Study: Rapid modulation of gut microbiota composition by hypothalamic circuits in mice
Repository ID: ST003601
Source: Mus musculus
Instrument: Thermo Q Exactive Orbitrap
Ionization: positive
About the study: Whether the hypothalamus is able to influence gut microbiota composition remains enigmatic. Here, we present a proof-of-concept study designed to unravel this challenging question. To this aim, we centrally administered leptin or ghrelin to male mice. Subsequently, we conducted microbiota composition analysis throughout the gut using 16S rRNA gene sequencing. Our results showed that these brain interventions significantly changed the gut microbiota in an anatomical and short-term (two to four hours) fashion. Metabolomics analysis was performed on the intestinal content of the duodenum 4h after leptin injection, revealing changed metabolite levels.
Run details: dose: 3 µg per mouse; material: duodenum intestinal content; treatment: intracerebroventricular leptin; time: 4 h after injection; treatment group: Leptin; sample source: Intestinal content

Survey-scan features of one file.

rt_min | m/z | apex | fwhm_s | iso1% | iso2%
10.48 | 616.330 | 6.2e5 | 22 | 33 | -
10.48 | 144.065 | 3.5e5 | 51 | - | -
10.48 | 184.094 | 2.8e5 | 16 | - | -
10.48 | 194.117 | 2.5e5 | 67 | - | -
10.48 | 155.118 | 1.4e5 | 38 | - | -
10.48 | 153.066 | 1.3e5 | 51 | - | -
10.48 | 156.138 | 1.2e5 | 57 | - | -
10.48 | 100.112 | 1.1e5 | 44 | - | -
10.48 | 155.081 | 1.0e5 | 25 | - | -
10.48 | 460.239 | 1.0e5 | 25 | - | -
10.48 | 195.088 | 9.3e4 | 51 | - | -
10.48 | 73.088 | 8.2e4 | 19 | - | -
10.48 | 140.070 | 7.6e4 | 19 | - | -
10.53 | 122.096 | 1.5e6 | 41 | - | -
10.53 | 162.124 | 1.3e6 | 16 | - | -
10.53 | 267.134 | 1.0e6 | 13 | - | -
10.53 | 357.249 | 1.0e6 | 13 | - | -
10.53 | 105.042 | 1.0e6 | 25 | - | -
10.53 | 162.099 | 7.5e5 | 16 | - | -
10.53 | 79.029 | 7.3e5 | 349 | - | -
10.53 | 67.042 | 6.2e5 | 295 | - | -
10.53 | 134.081 | 5.4e5 | 22 | - | -
10.53 | 213.123 | 4.1e5 | 16 | - | -
10.53 | 430.230 | 4.1e5 | 13 | - | -
10.53 | 432.245 | 2.8e5 | 16 | - | -
10.53 | 176.128 | 2.6e5 | 22 | - | -
10.53 | 166.080 | 2.4e5 | 76 | - | -
10.53 | 502.250 | 1.3e5 | 22 | - | -
10.53 | 124.059 | 1.2e5 | 25 | - | -
10.53 | 82.053 | 1.2e5 | 48 | - | -
10.53 | 130.109 | 9.0e4 | 32 | - | -
10.53 | 363.167 | 8.5e4 | 19 | - | -
10.53 | 369.213 | 8.0e4 | 22 | - | -
10.53 | 85.025 | 6.1e4 | 19 | - | -
10.53 | 107.060 | 5.8e4 | 16 | - | -
10.59 | 260.160 | 1.3e6 | 19 | - | -
10.59 | 276.155 | 9.5e5 | 13 | - | -
10.59 | 94.053 | 6.4e5 | 195 | - | -
10.59 | 117.102 | 4.5e5 | 22 | - | -
10.59 | 607.308 | 4.2e5 | 13 | - | -
